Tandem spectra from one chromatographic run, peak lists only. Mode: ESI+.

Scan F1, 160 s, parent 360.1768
#mz;Relative intensity
360.1751;100
358.1732;7
341.2443;4
325.9947;4
324.0322;7
320.9899;4
319.1794;5
316.9869;4
316.1287;7
303.1804;4
300.9883;7
290.8429;8
285.0721;4
284.0538;5
254.0991;6
252.9676;5
250.9343;5
246.0381;6
237.0275;5
235.1191;7
215.0523;5
211.0780;6
209.0542;5
190.0876;5
163.0606;7
150.0664;5
137.0573;8
133.0602;4

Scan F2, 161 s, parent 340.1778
#mz;Relative intensity
340.1773;100
338.1073;91
338.0601;4
337.1098;4
329.1244;5
321.1381;4
300.9304;5
285.1595;4
284.1671;4
273.9287;4
259.0847;5
253.9957;5
240.1110;4
221.1620;3
212.0185;4
204.0728;4
203.0754;4
195.0770;5
195.0267;4
189.1697;4
183.1155;4
181.0093;4
179.1093;4
175.0927;5
163.0734;9
157.0809;4
154.0849;4
105.0314;9

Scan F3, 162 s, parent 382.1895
#mz;Relative intensity
382.1887;100
380.1717;2
379.6814;2
376.9372;2
358.9827;3
337.1321;2
331.2193;2
319.0494;2
314.1328;2
312.0488;2
311.8456;3
301.1107;2
287.1008;3
270.1385;2
269.1362;2
256.0481;2
249.1457;2
239.1269;2
233.0688;3
212.0527;2
209.0875;2
208.1004;2
181.0289;2
164.9816;2
161.0648;2
133.0831;4
126.0882;2
83.0744;2

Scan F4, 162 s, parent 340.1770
#mz;Relative intensity
340.1787;20
338.1070;100
337.6671;6
328.1492;7
322.1171;7
316.9403;6
299.1529;8
299.1243;9
299.0336;7
291.1226;7
276.0930;6
269.0196;6
267.0871;7
256.7753;6
233.0696;8
225.1353;8
211.9804;6
204.0614;6
198.0946;6
195.1084;7
192.1081;9
189.0918;6
180.0655;6
173.0759;8
163.0739;15
163.0002;6
133.0826;8
105.0298;12

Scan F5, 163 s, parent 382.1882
#mz;Relative intensity
382.1891;100
380.6609;3
380.1782;6
377.0482;2
371.1944;2
366.2625;2
353.0978;3
348.6878;2
343.1269;2
342.9479;2
342.1731;2
335.0727;2
319.0963;2
309.0332;2
306.9265;2
302.1322;2
283.1270;3
276.1823;2
275.1685;2
261.1247;2
248.8951;2
233.1686;2
188.1040;2
174.0844;2
173.0791;2
133.0872;2
105.0307;2
84.0737;2

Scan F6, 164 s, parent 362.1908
#mz;Relative intensity
362.1919;100
360.1620;6
359.6925;2
355.1006;2
327.1400;2
319.1830;2
319.0675;2
317.1221;2
302.6971;2
302.0927;2
288.1697;2
269.0809;2
251.1250;2
250.1362;2
233.0769;2
218.0638;2
211.1203;2
207.0975;3
181.9930;3
181.0931;3
172.0952;2
163.0696;2
153.0789;2
137.0575;3
136.0745;3
133.0832;2
125.0537;2
89.0533;2

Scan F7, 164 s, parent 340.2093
#mz;Relative intensity
338.1078;100
336.0762;4
330.0168;5
319.1405;5
319.0928;4
294.1292;4
289.1536;6
284.3403;6
252.0686;4
233.0747;5
229.0361;6
221.1310;5
202.0887;4
196.9970;4
188.1058;4
185.0085;5
182.0768;9
179.0979;4
177.1084;12
155.0981;8
133.0833;24
120.0703;4
120.0542;6
111.0712;5
102.0644;14
91.0591;4
89.0546;16
89.0283;4

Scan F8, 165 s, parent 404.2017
#mz;Relative intensity
404.2006;100
401.6927;5
393.2004;4
366.9911;3
361.3696;2
360.7466;2
360.0178;2
358.8651;1
353.0734;2
348.1055;2
342.9354;2
341.6810;2
337.1091;2
318.9817;2
317.0893;2
310.0943;2
308.6910;2
301.1173;2
298.1534;1
292.0337;2
282.1197;2
265.1255;1
244.1299;1
225.0508;1
208.0548;2
195.0606;2
149.0576;2
123.0542;1

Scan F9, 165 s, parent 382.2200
#mz;Relative intensity
380.2361;59
380.1733;76
380.0846;32
376.9512;37
373.7123;42
373.2090;42
363.1830;41
359.1818;36
351.0253;63
328.0441;46
314.9493;59
309.0088;36
303.1949;49
295.8031;64
243.0556;59
241.1365;44
214.0263;83
188.1044;44
177.1212;63
166.0941;37
165.0883;32
153.0587;59
144.0761;32
133.0809;39
132.0751;54
120.0267;39
113.0227;41
89.0573;100

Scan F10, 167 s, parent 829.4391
#mz;Relative intensity
829.4442;100
825.5561;6
813.8386;9
812.4559;8
810.3305;11
810.2349;7
771.1628;7
757.2410;6
715.0223;6
708.0082;8
706.2814;8
680.2530;7
664.5974;8
628.1737;6
592.4693;8
592.1106;10
589.3074;7
564.1232;7
560.9855;8
550.5346;9
501.2016;10
499.0575;8
486.5524;7
413.4257;7
343.0873;8
334.1653;7
257.1104;7
212.0651;7

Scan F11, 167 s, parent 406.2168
#mz;Relative intensity
406.2171;100
404.6999;3
404.1846;3
403.7136;13
397.1857;3
390.0711;3
383.0402;3
347.1408;5
343.0367;3
337.1082;2
334.0961;4
319.0424;3
314.9013;2
273.1894;3
261.0610;3
260.0897;4
259.0757;3
252.0766;2
241.1307;3
236.1285;2
223.9914;4
197.0247;3
181.1952;3
180.1075;3
167.0710;3
149.0551;3
133.0812;2
127.0355;3

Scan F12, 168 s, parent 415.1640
#mz;Relative intensity
415.1627;100
413.1924;5
397.2532;5
379.2689;4
373.0067;3
343.1251;3
333.1134;3
332.1257;5
318.0354;4
305.1961;4
295.0794;4
293.0832;6
291.9803;5
281.0768;5
268.0929;4
263.0809;61
261.1273;7
246.0680;7
245.0696;36
227.0564;20
225.0158;3
221.1361;7
166.0893;13
133.0809;7
130.0610;4
120.9852;4
115.0352;4
89.0554;5

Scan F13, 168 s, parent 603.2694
#mz;Relative intensity
601.3316;4
600.3161;5
582.1066;4
567.7974;5
567.2947;8
540.5142;3
497.1950;5
491.1383;3
488.1526;5
471.0306;4
457.1127;4
445.1707;4
437.2297;4
417.1745;5
417.1559;5
416.1691;33
415.1668;100
412.0851;4
407.6710;4
281.1442;4
264.0768;4
263.0775;6
245.0668;20
227.0564;13
209.0494;5
184.0625;4
106.0278;5
89.0599;4

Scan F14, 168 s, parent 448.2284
#mz;Relative intensity
448.2272;100
446.1136;5
445.1094;5
428.1461;4
413.2328;5
407.0488;4
385.7538;4
357.2642;4
355.1399;4
354.1527;4
339.6576;4
330.1120;4
319.0675;5
294.0999;4
264.0484;5
262.1252;6
245.0694;4
233.0725;4
229.0750;5
223.0627;8
211.0967;8
202.0774;4
199.1283;4
189.0392;4
188.1121;4
180.1043;5
175.0818;5
90.0751;5

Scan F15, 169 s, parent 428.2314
#mz;Relative intensity
428.2302;100
426.7251;8
426.2172;12
417.7399;3
407.0518;3
403.7160;3
399.7075;3
389.0462;3
385.1314;3
371.0726;3
352.0778;5
347.1071;3
309.1874;3
305.1993;6
293.1842;4
293.0643;4
280.0291;3
271.1097;4
259.0862;4
245.0671;3
231.0535;3
180.1018;20
153.0562;3
149.0556;4
139.0709;4
134.0927;3
116.0671;4
83.0830;4

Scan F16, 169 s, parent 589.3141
#mz;Relative intensity
589.3125;100
587.3100;3
587.0386;2
586.8038;13
586.3011;30
583.5836;3
578.8215;10
527.7729;3
511.7462;2
509.0446;2
470.1602;2
438.2364;2
415.2435;4
400.1070;2
365.0755;2
353.1990;3
337.1020;5
335.0954;2
321.0834;2
296.1486;2
294.1646;3
282.0806;3
282.0419;2
176.1027;3
151.0946;2
149.1275;3
133.0794;3
131.0651;2

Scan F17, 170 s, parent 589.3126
#mz;Relative intensity
589.3149;100
587.3059;4
586.7983;8
586.3029;20
578.3173;3
546.7215;2
534.6732;2
517.2302;2
483.1476;3
481.7673;2
474.0714;2
457.2100;2
453.0822;3
425.9933;2
419.2166;2
415.0921;3
393.2073;3
316.1757;2
293.1856;2
263.1168;4
222.1385;4
221.1252;2
217.0985;2
177.1059;2
133.0873;7
89.0727;2
89.0567;8
87.0382;4

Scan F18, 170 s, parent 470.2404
#mz;Relative intensity
470.2405;100
468.1953;7
467.7338;9
467.2458;5
459.2290;5
437.2398;11
433.2099;6
427.1493;7
424.1990;7
415.9276;6
400.1222;6
373.0605;9
359.9848;6
344.1248;6
342.9715;5
342.0766;6
337.1045;5
299.1393;5
297.1320;6
296.1497;5
280.8681;6
269.1851;5
243.1119;5
233.0789;6
232.1474;8
227.0552;6
202.0423;5
105.0399;7

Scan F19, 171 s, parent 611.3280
#mz;Relative intensity
611.3286;100
609.3214;6
608.8194;17
608.6638;3
608.3199;23
601.3385;3
600.8395;3
600.3322;10
591.2474;2
587.5941;2
578.3434;2
486.2593;4
482.2819;3
470.2669;6
423.1250;2
393.2187;3
375.1985;2
353.2088;2
345.1824;2
337.0944;2
327.1665;2
309.2033;2
293.2176;2
283.1746;2
221.1327;2
175.0945;2
133.0833;5
131.0689;2

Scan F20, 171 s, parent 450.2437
#mz;Relative intensity
450.2469;100
448.2267;6
448.1912;5
439.7538;9
433.8719;5
433.4964;5
416.0778;5
407.1292;5
407.0550;5
404.0060;5
398.0305;5
396.0283;7
375.1795;5
359.9960;6
352.9629;6
351.2063;5
350.0146;5
344.9597;5
328.9047;5
300.0406;6
262.1149;7
202.1199;5
196.9348;5
188.1005;6
180.0997;4
133.0830;5
124.1154;5
89.0529;5

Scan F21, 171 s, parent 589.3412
#mz;Relative intensity
586.7932;64
586.2996;47
558.0233;38
533.0291;35
457.1190;38
419.2240;71
416.5119;38
415.1689;37
405.4937;33
371.2194;29
360.2010;30
357.1082;30
345.0953;33
337.0984;91
302.1653;29
294.1649;36
283.1731;60
272.1522;52
243.1233;29
205.0339;42
177.1162;52
164.0790;30
155.0693;31
149.0665;44
133.0843;100
109.0613;31
89.0587;94
88.0514;33

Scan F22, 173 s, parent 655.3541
#mz;Relative intensity
655.3499;100
653.3372;10
652.8489;13
652.3975;2
652.3422;28
644.8506;4
644.3590;8
611.3467;2
600.8857;2
592.8046;3
591.2919;3
587.3536;3
583.2892;2
554.9330;2
480.8632;3
437.2298;3
421.2488;2
362.2379;2
353.0279;2
338.1106;19
337.1023;25
284.0545;2
277.0981;2
261.1356;2
217.1070;3
195.0859;2
177.1085;2
157.0797;3

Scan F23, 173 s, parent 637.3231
#mz;Relative intensity
637.3246;100
635.3469;3
634.3389;13
633.8309;4
633.3334;2
527.0862;2
519.0554;2
514.2380;2
513.2443;3
512.2433;4
470.2634;4
469.2566;15
468.2444;3
459.9295;2
447.0846;2
345.1748;9
344.1738;25
344.1047;2
343.1968;3
343.1617;12
337.1895;2
337.1015;2
305.1851;2
285.1570;2
283.1742;2
239.1478;2
199.0930;2
133.0850;3

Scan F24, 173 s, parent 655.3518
#mz;Relative intensity
655.3516;100
653.3492;15
652.8456;25
652.3389;31
645.3532;4
644.8866;3
644.3528;6
636.3470;4
608.2957;3
602.9832;3
588.4344;3
563.3982;3
450.7738;3
437.2240;4
376.2028;5
339.1096;8
338.1081;29
337.1053;11
317.9932;3
304.1813;4
287.1440;3
284.1509;3
276.1604;3
183.1095;3
177.1131;4
133.0845;15
127.0408;3
89.0527;3

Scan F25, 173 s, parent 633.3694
#mz;Relative intensity
630.8605;23
630.3278;44
611.3637;19
591.0965;17
552.5282;17
535.4459;26
512.2355;73
511.5364;20
486.2239;19
479.9636;22
470.2608;20
469.2562;50
468.8660;19
376.6807;22
353.1689;17
345.1788;20
344.1744;100
343.1628;60
338.1088;19
327.1965;49
283.1792;32
177.1116;33
177.0975;25
175.0918;26
167.1609;24
149.0591;19
147.0613;17
133.0886;57

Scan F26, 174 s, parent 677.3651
#mz;Relative intensity
677.3639;100
675.8632;4
675.3704;11
674.9724;2
674.8494;16
674.3527;14
667.3672;4
666.8564;4
666.3782;11
644.3441;2
620.3110;2
592.9525;2
591.8445;2
543.0303;2
471.7657;2
368.1519;2
366.1377;2
365.1357;20
345.2005;2
338.1075;4
337.1070;11
337.0729;2
306.1627;3
221.1394;3
166.0844;2
133.0845;9
89.0549;4
81.0287;2

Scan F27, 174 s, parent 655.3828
#mz;Relative intensity
652.8420;32
652.3413;67
636.2520;16
634.5909;23
622.0491;16
590.6260;16
543.8120;15
459.2829;24
459.0725;15
419.2291;24
375.1918;21
349.1906;17
339.1114;17
338.1055;97
337.0998;100
327.1585;15
325.0613;15
294.1686;14
243.1196;24
239.1475;27
221.1381;25
183.9523;19
177.1095;20
157.1009;14
153.0551;17
134.1034;16
133.0837;28
89.0565;37

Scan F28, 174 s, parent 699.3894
#mz;Relative intensity
699.3820;100
697.3583;16
697.0060;4
696.8702;25
696.3635;24
689.3922;4
688.9890;4
688.8911;5
688.3784;5
660.2832;3
644.0106;7
621.4565;5
585.2107;4
582.4187;5
579.6516;4
545.0331;5
534.9653;4
505.0828;3
503.2910;3
484.5226;3
452.4896;4
337.1026;5
293.1901;4
288.1464;3
251.1242;5
222.1346;3
144.0738;4
133.0840;13

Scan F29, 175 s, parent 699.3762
#mz;Relative intensity
699.3781;100
697.8731;4
697.3668;8
696.8769;20
696.3715;18
688.8905;5
688.3862;7
688.1971;2
675.3491;2
620.3589;2
600.0463;2
569.2603;2
567.3124;2
507.2379;2
442.0935;2
438.2551;2
406.9932;2
404.2308;3
328.2081;2
323.1144;2
261.1368;4
219.1375;2
217.1007;2
189.0381;3
177.1129;5
176.0950;2
133.0840;6
89.0516;2

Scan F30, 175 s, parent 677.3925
#mz;Relative intensity
675.8618;33
675.3912;27
674.8425;24
674.3540;85
666.8917;25
666.3595;22
635.3934;21
577.2604;32
570.1711;36
521.0803;19
504.0962;20
489.0203;42
481.2827;23
469.2221;19
388.0172;21
371.2321;19
366.4264;19
365.1376;67
361.0564;26
337.1090;54
301.1538;19
287.1583;19
269.0794;30
239.1443;26
177.1127;59
175.1041;34
133.0861;100
89.0544;83

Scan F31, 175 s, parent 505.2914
#mz;Relative intensity
503.6051;5
503.2636;10
503.1031;3
502.8827;4
460.1584;4
459.1275;11
397.1000;3
351.9309;4
315.0645;5
314.0632;4
313.0583;64
311.0780;4
307.0360;4
303.2646;4
297.7930;5
296.0513;20
295.0485;100
286.0700;5
285.0689;18
267.0529;15
249.0440;10
233.0752;10
215.0263;8
197.0154;8
180.0982;3
178.9996;11
166.0846;4
160.9881;6

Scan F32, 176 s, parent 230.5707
#mz;Relative intensity
229.0531;4
225.0609;16
215.0225;32
214.9614;3
208.0564;2
207.0526;26
207.0253;2
206.0245;2
204.0056;3
197.0103;40
195.0455;3
181.0365;4
180.0042;3
179.0004;26
164.0421;3
163.0477;2
163.0243;13
160.9894;29
150.0631;3
149.0568;23
147.9807;4
145.0156;10
143.0273;3
106.0335;10
105.0296;100
104.9918;3
100.9832;2
81.0278;3

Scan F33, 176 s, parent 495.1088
#mz;Relative intensity
495.1064;9
493.1745;8
479.5722;4
461.1348;5
460.1435;17
459.1313;58
311.0778;19
305.0285;36
304.1392;4
304.0377;11
303.0295;100
302.0978;5
301.0947;18
288.0655;5
287.0172;8
286.0639;8
286.0264;9
285.0652;54
285.0203;22
283.0829;9
268.0562;4
267.0545;56
250.0467;5
249.0415;14
233.0792;4
197.0105;12
178.9988;7
160.9866;8

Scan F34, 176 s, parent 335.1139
#mz;Relative intensity
285.0668;3
267.0549;5
249.0410;2
232.0645;1
231.0717;4
230.0692;100
225.0638;1
207.0531;3
197.0097;1
178.9991;2
160.9875;2
149.0565;2
145.0145;2
105.0292;4

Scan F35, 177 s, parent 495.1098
#mz;Relative intensity
495.1069;28
493.1497;9
481.2630;9
461.1357;12
460.1377;24
459.1333;82
459.0569;7
437.2390;6
383.1026;6
363.0482;6
326.2881;7
311.0815;27
308.1532;9
307.0270;6
306.0339;7
305.0287;53
304.0344;13
303.0304;100
285.0634;20
285.0203;28
268.0541;17
267.0543;41
249.0463;18
215.0114;7
197.0077;9
177.1025;6
160.9906;10
150.0635;6

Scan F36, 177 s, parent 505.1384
#mz;Relative intensity
503.5957;39
503.2662;72
502.2557;9
501.9278;26
501.2624;8
488.0925;10
460.1414;12
459.1308;16
437.2325;10
419.1318;8
398.0490;8
314.0617;10
313.0638;49
296.0528;35
295.0472;100
285.0480;15
277.1502;9
275.1748;10
270.0468;9
268.0550;8
268.0255;8
267.0580;14
249.0442;16
233.0810;9
210.0896;8
178.9939;8
133.0847;8
89.0561;10

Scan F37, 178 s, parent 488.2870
#mz;Relative intensity
488.2870;100
486.5909;6
486.2837;7
486.1985;9
485.2767;6
482.2724;5
470.2658;6
468.0974;6
457.5385;5
448.2279;5
435.5293;5
382.1097;6
373.0929;6
372.2051;5
356.1811;5
350.0207;5
307.1150;5
293.1845;5
276.0925;5
259.1051;5
226.9248;7
197.1150;12
196.1066;52
184.1021;6
178.0967;21
163.0234;5
149.0570;5
89.0554;7

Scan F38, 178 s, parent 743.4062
#mz;Relative intensity
743.4086;100
741.3485;10
740.9102;19
740.3940;26
732.4030;19
716.6309;10
713.9858;11
700.6006;9
672.0569;9
662.7003;10
649.7437;12
642.1589;12
606.1804;10
603.3746;11
511.5030;12
493.2536;10
484.0487;15
478.5651;9
449.2324;8
375.2043;8
334.1029;9
283.1762;17
273.1571;12
265.1634;17
180.0954;9
175.0923;9
133.0818;34
89.0555;8

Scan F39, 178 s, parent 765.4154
#mz;Relative intensity
765.4145;100
763.4371;13
762.9837;18
762.9221;35
762.4044;16
761.0984;10
755.0004;8
737.0529;7
673.1000;6
615.3484;6
591.9660;6
570.3422;7
525.3038;7
525.2574;6
522.4899;6
505.9027;6
496.0238;7
454.0276;7
437.2368;7
403.6584;6
387.9264;7
353.6870;8
233.0751;7
225.1044;8
207.0609;6
177.1126;15
136.1065;7
133.0831;7

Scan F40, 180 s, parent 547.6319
#mz;Relative intensity
547.6312;54
545.9490;9
545.6217;23
545.2885;21
527.9995;8
492.2662;6
474.4897;7
471.2189;6
458.0273;7
426.2164;7
407.6685;6
399.0669;8
394.1987;6
354.0057;7
339.1076;6
338.1104;19
337.1048;100
318.8185;6
305.1854;6
289.1367;7
269.1390;7
257.1490;6
234.0845;9
233.0766;18
173.1312;7
163.0350;6
132.1003;6
89.0518;9

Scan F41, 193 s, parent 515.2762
#mz;Relative intensity
515.2732;22
513.2771;13
512.3047;9
476.0907;8
460.5158;8
453.1384;9
415.9570;8
408.9686;13
404.8560;9
402.0178;8
392.9809;9
385.0231;8
382.1778;9
365.1350;9
359.1367;10
354.1685;10
319.1013;10
294.1878;36
293.1865;100
275.1660;8
274.9207;8
261.0357;10
236.9975;8
223.0992;17
180.0963;20
168.1020;35
163.0761;18
80.0554;10

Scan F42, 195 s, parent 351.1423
#mz;Relative intensity
351.1427;100
349.1873;31
345.3660;15
340.0317;22
329.2100;21
324.0340;15
310.9558;21
294.0049;16
291.1274;21
270.1925;14
267.9428;16
256.0472;21
255.0449;14
244.9218;14
235.0933;21
217.1587;17
210.0908;19
206.9426;16
194.9396;19
179.1047;15
177.1196;16
133.0962;15
127.0631;14
99.9800;22
89.0547;18

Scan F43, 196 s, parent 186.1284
#mz;Relative intensity
182.1246;4
181.1232;20
170.0573;5
164.1178;3
163.1137;100
163.0063;5
159.9664;3
149.0117;3
145.1042;29
143.9912;4
143.0854;5
135.0832;5
128.9467;5
127.0928;15
125.0765;4
125.0592;3
115.9569;3
114.9551;5
105.0301;4
85.0974;5
76.9943;4
75.0132;6

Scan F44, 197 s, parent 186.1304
#mz;Relative intensity
186.1280;5
182.1199;7
181.1268;29
165.0537;6
164.1138;12
163.9379;9
163.1138;100
162.9503;6
161.9678;5
154.9586;7
145.9238;7
145.1231;9
145.1024;23
144.0623;7
128.9972;6
127.0897;12
121.0641;6
115.9986;5
115.0564;11
95.0475;7
83.0806;5

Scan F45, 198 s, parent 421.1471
#mz;Relative intensity
421.1471;100
419.2392;4
419.0581;2
418.7005;1
407.0620;2
402.1402;2
399.4761;1
386.9391;2
384.1916;1
381.2109;1
378.9719;1
373.2303;1
338.3276;1
317.0054;2
307.2233;1
293.1555;1
291.0413;1
255.9499;2
231.1278;2
215.1481;1
213.1081;2
209.1465;1
180.9946;3
171.1027;1
134.9824;1
131.9300;2
126.0898;2
118.0802;2

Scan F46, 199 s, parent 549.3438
#mz;Relative intensity
549.3453;100
547.3220;4
533.0765;3
497.5028;2
487.5612;3
481.1213;5
478.4330;3
472.6935;3
446.0940;2
438.6840;2
426.2671;9
425.2454;3
424.2599;9
407.2313;3
404.1731;3
337.1048;23
331.1295;2
322.0516;3
301.1841;10
300.1810;28
299.1732;13
293.1738;2
292.1516;3
270.1227;3
233.0793;3
209.0825;3
167.0880;3
153.0112;2

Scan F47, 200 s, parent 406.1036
#mz;Relative intensity
406.1031;100
404.2731;4
388.2840;4
386.1615;5
367.1371;5
365.1296;5
363.9392;8
345.1109;4
344.6610;6
338.1121;9
313.1106;6
295.0865;7
283.0380;5
279.1126;4
229.0622;13
199.0750;5
185.9971;10
185.0762;5
181.0121;6
150.0612;5
130.0647;5
124.0365;90
123.1136;6
119.0371;4
106.0260;52

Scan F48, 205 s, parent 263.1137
#mz;Relative intensity
263.1177;26
261.1093;100
261.0321;2
242.0898;2
236.9641;1
195.0179;2
191.0571;2
178.0544;2
139.0745;3

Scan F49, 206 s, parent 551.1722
#mz;Relative intensity
551.1752;8
549.3505;7
517.1879;7
516.1922;24
515.1937;42
515.0175;6
474.6567;8
446.1141;5
412.2835;7
357.1928;6
333.0580;41
332.0602;20
331.0623;100
315.0507;23
313.0967;43
313.0492;33
296.0937;12
295.0835;28
277.0763;18
255.0524;7
244.0885;7
243.0629;9
226.9764;7
215.0188;17
197.0124;11
196.1164;6
179.0022;11
143.1047;7

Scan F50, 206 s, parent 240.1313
#mz;Relative intensity
165.0809;1
164.0773;5
163.0734;100
123.0414;2
118.0912;3
117.0867;11
105.0310;12

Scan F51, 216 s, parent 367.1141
#mz;Relative intensity
367.1126;46
365.2241;3
365.1356;100
344.9419;5
342.0529;4
333.1988;4
322.0985;5
316.0436;5
308.0352;3
305.2010;4
302.9037;6
298.8987;6
273.1791;4
265.1747;4
262.0992;4
250.8986;5
243.0986;4
212.0954;5
209.1196;8
195.0937;3
195.0490;3
181.0218;4
180.9824;4
109.0978;7
106.0312;4

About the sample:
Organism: Homo sapiens
Mass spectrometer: maXis
Study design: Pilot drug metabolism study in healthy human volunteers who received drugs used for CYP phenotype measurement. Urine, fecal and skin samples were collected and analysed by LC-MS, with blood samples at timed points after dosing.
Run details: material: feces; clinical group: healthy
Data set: DrugMetabolism
Tags: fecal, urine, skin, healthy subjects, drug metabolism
